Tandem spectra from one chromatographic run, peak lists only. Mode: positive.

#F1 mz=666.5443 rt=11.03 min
m/e                RelativeIntensity
=====================================
309.170            3
386.304            100
387.306            27
388.314            5
635.549            4
663.465            41
664.467            24
666.543            60

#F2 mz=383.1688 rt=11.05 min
m/e                RelativeIntensity
=====================================
121.059            49
122.067            15
123.043            100
137.057            48
169.049            16
177.088            17
179.074            30
179.104            22
181.079            24
183.063            53
193.084            42
195.100            34
209.076            29
223.097            22
237.114            36
253.107            27
255.121            71
267.128            27
307.167            18
323.149            22
381.153            21
381.191            42

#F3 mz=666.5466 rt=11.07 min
m/e                RelativeIntensity
=====================================
386.305            100
387.308            30
388.315            3
663.468            13
664.473            10
666.547            59

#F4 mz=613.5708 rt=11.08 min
m/e                RelativeIntensity
=====================================
334.312            83
335.315            20
351.339            100
352.341            25
353.346            3
613.570            23

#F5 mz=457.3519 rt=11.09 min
m/e                RelativeIntensity
=====================================
123.042            5
137.060            4
138.063            2
165.056            1
179.070            2
179.106            2
181.085            4
183.069            1
195.098            3
197.080            3
209.080            3
211.098            2
223.100            1
237.111            3
249.118            2
251.091            2
255.124            2
267.127            2
271.119            1
455.224            2
455.333            1
457.352            100

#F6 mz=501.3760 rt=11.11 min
m/e                RelativeIntensity
=====================================
121.063            2
123.042            2
125.021            1
137.059            1
177.087            1
179.068            1
181.082            4
183.063            2
193.085            2
195.099            2
197.075            1
223.095            1
235.133            3
237.110            2
253.108            1
255.124            2
279.118            1
295.153            2
296.162            1
499.300            1
499.362            2
501.376            100

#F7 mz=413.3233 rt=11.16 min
m/e                RelativeIntensity
=====================================
123.042            4
137.056            5
165.055            3
179.069            2
183.067            2
197.078            4
209.082            4
223.097            2
238.122            2
251.088            2
267.121            2
269.137            2
295.115            2
411.232            3
411.299            3
413.323            100

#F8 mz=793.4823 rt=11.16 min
m/e                RelativeIntensity
=====================================
144.081            5
441.288            100
442.291            29
443.298            4
459.300            9
477.267            3
721.529            29
722.530            16
723.536            4
757.505            9
758.509            5
759.507            4
793.483            3

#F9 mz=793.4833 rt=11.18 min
m/e                RelativeIntensity
=====================================
144.081            5
441.289            100
442.293            29
443.295            4
459.300            9
477.265            4
721.530            33
722.534            15
723.538            3
757.508            8
758.507            4
759.507            3

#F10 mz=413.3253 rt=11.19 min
m/e                RelativeIntensity
=====================================
123.041            4
179.067            3
183.061            2
193.084            3
197.075            5
209.080            8
223.099            3
235.132            2
237.109            2
251.095            3
251.121            2
255.118            2
267.122            3
279.118            2
413.325            100

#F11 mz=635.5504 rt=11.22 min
m/e                RelativeIntensity
=====================================
123.042            3
179.068            2
183.063            2
193.085            3
237.112            3
329.161            3
633.457            59
633.545            2
635.550            100

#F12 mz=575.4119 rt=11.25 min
m/e                RelativeIntensity
=====================================
123.042            2
137.056            2
155.069            1
179.066            1
181.081            2
193.081            1
195.064            1
197.080            1
211.091            1
223.096            1
239.093            1
247.134            1
251.127            1
267.118            1
295.113            1
295.153            2
319.116            1
572.504            2
573.314            1
573.393            3
573.489            2
575.412            100

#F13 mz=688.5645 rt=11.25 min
m/e                RelativeIntensity
=====================================
123.041            3
165.091            1
179.069            1
181.083            1
193.083            1
195.099            1
197.079            1
209.077            2
223.091            1
237.109            2
251.125            1
255.121            1
329.157            1
339.146            1
351.177            1
385.185            1
619.435            1
685.433            3
685.577            3
686.440            1
686.560            2
688.563            100

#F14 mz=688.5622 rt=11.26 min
m/e                RelativeIntensity
=====================================
123.042            1
137.058            1
181.081            1
193.086            1
197.077            1
209.079            1
223.092            1
237.112            1
255.120            1
295.155            1
325.164            1
329.159            2
341.152            1
383.171            1
599.533            1
619.437            1
649.526            1
685.438            2
685.575            2
686.438            2
686.548            1
688.562            100

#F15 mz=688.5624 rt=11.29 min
m/e                RelativeIntensity
=====================================
123.041            2
181.082            1
197.075            1
211.094            1
685.432            1
685.567            1
686.438            1
686.569            1
688.562            100

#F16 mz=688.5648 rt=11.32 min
m/e                RelativeIntensity
=====================================
123.041            1
181.085            1
685.431            1
685.573            1
688.565            100

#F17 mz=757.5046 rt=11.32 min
m/e                RelativeIntensity
=====================================
137.060            3
144.081            9
181.084            3
421.319            3
441.288            100
442.292            28
443.301            12
444.309            3
477.265            40
478.269            14
479.264            13
723.541            9
724.546            5
755.675            4
757.505            22

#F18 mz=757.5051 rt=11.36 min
m/e                RelativeIntensity
=====================================
144.082            8
421.326            3
441.289            100
442.291            28
443.302            10
477.265            21
478.269            8
479.260            5
723.542            8
724.544            4
755.647            4
757.505            11

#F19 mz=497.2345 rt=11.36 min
m/e                RelativeIntensity
=====================================
123.042            100
138.062            20
177.088            20
179.069            23
179.104            25
181.084            83
193.084            20
195.100            52
207.102            27
209.077            25
223.095            40
237.109            49
251.122            37
253.105            26
293.137            22
293.168            27
295.112            23
295.156            39
309.131            26
309.164            26
495.257            55
495.566            24

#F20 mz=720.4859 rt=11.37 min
m/e                RelativeIntensity
=====================================
364.321            5
368.293            100
369.295            24
386.303            24
387.306            5
404.270            6
648.532            25
649.535            11
684.508            4

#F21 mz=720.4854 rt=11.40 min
m/e                RelativeIntensity
=====================================
346.311            3
364.320            4
368.293            100
369.296            24
386.303            22
387.307            4
404.271            9
648.533            32
649.537            15
650.540            3
684.508            4

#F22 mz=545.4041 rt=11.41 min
m/e                RelativeIntensity
=====================================
123.041            3
137.057            1
165.051            1
179.104            1
181.082            2
195.097            1
197.078            2
209.079            3
211.094            2
237.111            3
251.123            1
255.120            2
269.140            2
281.136            1
323.149            1
487.372            1
487.411            2
542.412            1
543.301            1
543.387            3
543.439            3
545.402            100

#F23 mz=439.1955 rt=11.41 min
m/e                RelativeIntensity
=====================================
121.062            43
123.041            100
137.056            38
169.045            36
177.087            43
179.066            38
181.083            69
193.083            42
197.079            44
207.098            34
209.076            71
223.096            34
235.094            33
235.130            39
237.109            72
251.126            70
255.122            32
265.103            36
265.141            36
267.118            49
437.220            49
439.199            42

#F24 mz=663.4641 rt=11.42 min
m/e                RelativeIntensity
=====================================
121.064            17
123.041            3
137.055            2
179.071            3
181.083            2
195.104            2
197.074            2
209.077            3
211.094            2
223.095            2
237.114            2
283.112            2
293.137            2
311.144            2
329.163            2
384.280            2
386.306            5
402.337            7
661.335            3
661.449            3
661.546            2
663.465            100

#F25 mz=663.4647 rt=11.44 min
m/e                RelativeIntensity
=====================================
121.064            3
123.043            2
163.076            3
181.083            5
195.095            2
209.076            2
211.093            4
237.112            3
251.127            2
255.119            2
267.119            2
329.162            2
351.176            1
381.193            2
386.303            6
387.300            2
402.334            2
419.199            2
661.354            3
661.400            2
661.450            5
663.465            100

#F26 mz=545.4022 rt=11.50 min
m/e                RelativeIntensity
=====================================
123.043            4
132.987            1
137.057            2
139.073            1
153.051            2
163.072            1
181.083            3
182.087            2
183.063            2
195.101            2
197.077            3
209.079            5
223.097            1
261.107            1
265.105            2
267.159            1
268.129            2
307.155            2
543.303            2
543.397            3
543.437            3
545.403            100

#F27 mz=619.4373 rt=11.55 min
m/e                RelativeIntensity
=====================================
123.040            4
124.045            1
181.086            1
195.100            1
197.079            2
209.078            2
223.091            2
237.107            1
251.090            1
253.103            1
253.140            1
275.127            1
289.141            1
313.165            1
329.158            2
365.192            1
540.000            1
616.525            1
617.337            1
617.372            2
617.421            2
619.437            100

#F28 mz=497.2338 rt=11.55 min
m/e                RelativeIntensity
=====================================
123.042            100
124.046            26
137.056            58
163.071            40
177.089            45
179.069            30
181.084            67
193.082            70
195.100            44
209.078            46
219.098            30
221.121            28
237.109            72
249.107            25
251.087            32
251.124            42
253.109            32
253.140            39
265.105            34
293.138            34
307.148            30
495.262            40

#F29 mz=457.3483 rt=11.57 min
m/e                RelativeIntensity
=====================================
123.040            5
124.048            1
137.056            3
165.047            1
179.066            2
181.080            3
182.084            1
193.083            1
197.079            2
209.084            2
210.076            1
237.107            2
265.107            2
267.117            3
269.136            1
281.138            1
311.149            1
325.161            2
337.236            1
455.223            2
455.334            1
457.348            100

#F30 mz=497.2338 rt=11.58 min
m/e                RelativeIntensity
=====================================
121.061            40
123.041            100
137.057            40
177.088            46
179.068            38
179.101            32
181.082            98
183.061            36
193.084            39
195.098            83
209.078            71
235.130            65
237.109            84
251.092            38
251.123            61
253.104            47
265.098            39
267.119            35
325.161            42
409.222            36
495.255            75
497.233            32

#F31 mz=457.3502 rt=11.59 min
m/e                RelativeIntensity
=====================================
121.063            4
123.041            3
137.058            3
155.069            2
181.084            6
183.063            1
195.098            2
197.078            1
209.078            3
209.111            1
211.095            2
255.120            2
261.134            3
263.129            2
267.093            1
267.161            1
269.136            2
311.150            1
397.184            1
455.226            3
455.335            2
457.348            100

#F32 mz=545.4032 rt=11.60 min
m/e                RelativeIntensity
=====================================
123.038            1
124.044            1
181.083            3
182.086            1
193.085            2
195.100            1
197.080            3
205.085            1
209.078            3
211.095            1
237.111            1
249.109            1
325.161            1
327.148            1
543.232            1
543.283            2
543.379            2
543.410            2
543.449            2
545.402            100

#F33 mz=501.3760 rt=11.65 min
m/e                RelativeIntensity
=====================================
123.043            2
132.987            1
137.057            3
164.083            1
179.070            3
179.109            1
181.083            2
193.082            2
195.097            3
223.100            2
235.135            1
237.112            2
253.139            1
255.120            2
267.121            1
277.140            1
305.157            1
369.194            1
498.245            1
499.264            3
499.369            2
501.376            100

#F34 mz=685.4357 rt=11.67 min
m/e                RelativeIntensity
=====================================
685.435            100

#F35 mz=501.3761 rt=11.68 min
m/e                RelativeIntensity
=====================================
123.041            4
137.056            2
179.066            1
179.101            2
193.083            1
193.119            1
195.100            2
197.076            2
209.077            2
223.093            1
237.111            2
240.099            1
250.116            1
255.118            4
293.171            1
295.156            1
295.190            1
317.170            1
361.196            1
499.229            2
499.358            1
501.376            100

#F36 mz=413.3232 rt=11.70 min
m/e                RelativeIntensity
=====================================
123.039            2
181.082            5
183.065            2
193.080            3
197.074            2
209.080            7
210.084            2
211.089            2
223.094            5
224.096            2
237.112            3
251.085            3
255.119            3
283.116            2
411.192            2
413.323            100

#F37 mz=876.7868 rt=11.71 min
m/e                RelativeIntensity
=====================================
123.041            1
137.058            1
179.072            1
181.082            2
183.064            1
193.085            1
195.098            1
209.078            2
215.088            1
217.106            1
221.113            1
267.123            1
271.114            1
335.146            1
351.174            1
411.200            1
485.247            1
873.686            1
876.785            100

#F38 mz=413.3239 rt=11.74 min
m/e                RelativeIntensity
=====================================
121.060            2
123.042            2
137.057            2
181.089            2
183.064            2
209.080            7
210.078            2
211.091            2
223.094            4
237.108            3
267.122            3
411.198            4
411.309            2
413.324            100

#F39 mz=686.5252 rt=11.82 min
m/e                RelativeIntensity
=====================================
123.041            12
137.058            21
179.106            10
181.081            14
197.079            12
209.079            13
253.106            10
255.118            10
348.326            12
368.292            45
369.293            15
370.308            100
371.310            34
386.302            10
404.265            18
406.262            15
425.219            10
650.550            80
651.555            29
683.629            32
684.634            18
686.527            25

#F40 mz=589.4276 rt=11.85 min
m/e                RelativeIntensity
=====================================
109.099            1
123.041            2
137.056            2
165.050            1
181.086            2
183.062            1
197.080            2
209.077            2
221.117            1
231.062            2
239.090            1
253.100            2
267.124            1
311.150            1
323.153            1
329.160            3
531.361            2
587.304            1
587.355            1
587.414            3
587.489            4
589.427            100

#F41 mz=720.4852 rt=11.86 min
m/e                RelativeIntensity
=====================================
346.310            3
368.292            100
369.296            23
370.300            3
386.303            11
404.269            4
648.531            34
649.535            14
650.539            3
684.508            6
685.511            3

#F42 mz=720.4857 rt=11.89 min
m/e                RelativeIntensity
=====================================
368.293            100
369.296            22
386.303            12
404.270            6
648.532            38
649.536            16
684.508            5

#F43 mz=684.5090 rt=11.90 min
m/e                RelativeIntensity
=====================================
368.293            100
369.295            24
370.304            5
386.304            3
404.270            7
684.510            10

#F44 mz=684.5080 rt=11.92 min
m/e                RelativeIntensity
=====================================
368.292            100
369.296            25
370.301            5
386.302            4
404.269            10
406.266            3
684.509            12

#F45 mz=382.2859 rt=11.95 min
m/e                RelativeIntensity
=====================================
93.070             41
119.084            62
121.062            58
123.043            100
124.048            44
125.022            40
133.101            48
163.073            58
177.088            48
179.104            71
193.083            57
195.097            60
197.078            43
207.095            37
209.076            48
217.194            44
237.111            67
238.115            34
253.105            52
255.116            44
307.147            34
380.357            37

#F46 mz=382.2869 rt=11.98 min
m/e                RelativeIntensity
=====================================
88.112             47
93.070             45
121.062            100
123.041            99
137.059            89
163.073            53
169.046            37
179.066            40
179.108            45
181.081            63
183.063            67
193.082            60
195.099            43
209.081            53
210.080            37
212.236            38
223.095            66
235.133            41
237.108            74
255.118            60
265.106            37
325.114            39

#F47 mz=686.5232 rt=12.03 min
m/e                RelativeIntensity
=====================================
88.113             12
261.223            5
348.327            32
349.330            7
366.338            10
368.293            100
369.297            25
370.308            44
371.311            10
386.304            23
387.308            6
388.319            4
404.270            30
405.273            9
406.270            11
628.568            6
650.549            42
651.552            19
652.558            5
683.591            3
684.511            8
686.524            9

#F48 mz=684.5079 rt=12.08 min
m/e                RelativeIntensity
=====================================
348.326            7
368.292            100
369.295            26
370.306            12
404.269            24
405.272            6
406.267            7
650.546            10
651.551            3
684.508            9

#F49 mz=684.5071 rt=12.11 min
m/e                RelativeIntensity
=====================================
348.326            4
368.292            100
369.295            24
370.304            8
404.269            15
405.272            3
406.266            4
650.547            7
684.507            9

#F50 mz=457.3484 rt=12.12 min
m/e                RelativeIntensity
=====================================
121.063            2
123.041            6
137.057            4
164.080            2
165.055            2
179.064            2
181.083            3
183.063            2
193.084            2
195.101            3
197.079            3
197.115            1
209.078            3
237.109            2
239.086            2
253.102            1
255.116            3
261.131            2
267.120            2
325.161            3
455.256            1
457.348            100

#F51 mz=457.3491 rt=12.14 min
m/e                RelativeIntensity
=====================================
121.064            2
123.041            5
137.057            4
164.072            2
165.054            2
179.105            2
181.083            3
183.062            4
193.084            4
197.078            2
209.079            3
211.096            2
237.112            2
251.084            1
255.117            3
261.131            1
267.117            1
269.134            2
323.150            1
325.161            2
455.333            1
457.348            100

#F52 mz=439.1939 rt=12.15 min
m/e                RelativeIntensity
=====================================
123.042            85
137.056            28
164.082            26
169.046            31
179.064            31
179.110            32
193.085            63
195.098            28
197.075            44
209.079            100
210.080            27
211.091            38
221.115            36
237.108            71
251.088            27
251.126            47
255.117            28
267.122            26
277.143            31
293.133            34
309.132            35
437.235            54

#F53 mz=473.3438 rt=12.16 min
m/e                RelativeIntensity
=====================================
123.040            3
137.058            2
163.076            1
179.065            2
181.084            3
209.081            3
251.127            2
253.139            1
267.127            1
431.219            1
470.325            2
471.333            4
473.344            100

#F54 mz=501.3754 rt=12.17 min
m/e                RelativeIntensity
=====================================
123.041            6
137.057            4
163.074            2
179.068            1
181.083            3
193.087            2
195.097            2
197.080            2
235.129            2
237.109            3
239.090            2
253.105            2
255.123            2
267.117            2
295.149            2
296.154            1
367.177            1
369.192            2
499.227            1
499.254            2
499.362            3
501.376            100

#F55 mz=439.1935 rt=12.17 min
m/e                RelativeIntensity
=====================================
123.042            68
137.058            40
163.072            20
177.088            24
179.067            25
181.083            41
193.083            27
195.097            20
205.085            34
207.102            21
209.077            41
225.071            21
235.130            22
237.110            74
253.104            32
255.123            27
267.119            42
279.125            24
281.135            22
381.202            22
437.225            100
439.197            35

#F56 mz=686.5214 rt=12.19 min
m/e                RelativeIntensity
=====================================
88.112             9
123.040            11
137.056            7
181.083            6
348.326            25
349.330            7
366.339            7
368.292            100
369.296            29
370.305            39
371.311            12
386.303            48
387.304            14
404.270            26
405.270            7
406.268            9
628.562            5
650.547            39
651.552            19
652.559            6
683.580            8
684.579            7

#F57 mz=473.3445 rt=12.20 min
m/e                RelativeIntensity
=====================================
123.041            4
138.063            2
179.068            1
181.083            3
197.078            2
207.098            1
210.087            1
211.090            1
223.093            2
236.135            1
255.122            2
267.129            1
289.103            1
311.146            1
471.243            1
471.290            1
471.326            3
473.345            100

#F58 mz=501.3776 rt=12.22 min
m/e                RelativeIntensity
=====================================
90.975             3
123.040            4
137.057            3
158.963            2
179.069            2
179.103            2
181.083            4
193.083            1
195.097            2
197.079            3
223.093            2
235.130            2
237.113            2
253.142            1
255.119            2
271.115            1
295.154            3
309.173            2
369.186            2
499.258            2
499.333            2
501.376            100

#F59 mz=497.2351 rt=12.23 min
m/e                RelativeIntensity
=====================================
121.063            57
123.043            100
137.057            74
177.090            39
179.065            42
181.083            47
193.082            50
195.099            67
209.077            63
221.111            57
223.093            35
237.106            79
249.112            40
251.125            38
253.141            31
265.106            33
267.120            34
293.135            45
325.167            39
369.188            42
495.224            33
495.286            37

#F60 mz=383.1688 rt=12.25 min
m/e                RelativeIntensity
=====================================
121.061            43
123.042            100
124.047            24
137.057            32
153.050            22
164.086            23
177.089            23
179.068            31
181.082            24
183.063            45
193.085            35
195.100            28
197.083            23
209.081            54
223.092            26
237.114            36
253.141            19
255.126            28
293.137            22
295.155            19
323.149            26
381.187            47

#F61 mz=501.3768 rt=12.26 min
m/e                RelativeIntensity
=====================================
123.041            5
123.080            2
137.059            2
158.963            3
165.053            2
179.071            3
181.087            2
183.061            3
209.079            2
221.114            3
223.097            2
226.949            2
235.128            2
237.109            3
239.091            2
255.123            3
267.120            2
309.169            2
313.164            2
499.255            2
499.372            2
501.376            100

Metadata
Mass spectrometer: maXis
Material: synthetic N-acyl amide mixture from C18:2 fatty acid
Method: LC-MS/MS positive mode, maXis Q-ToF
Run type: standard
Dataset: Synthetic mixtures of acyl amides
Repository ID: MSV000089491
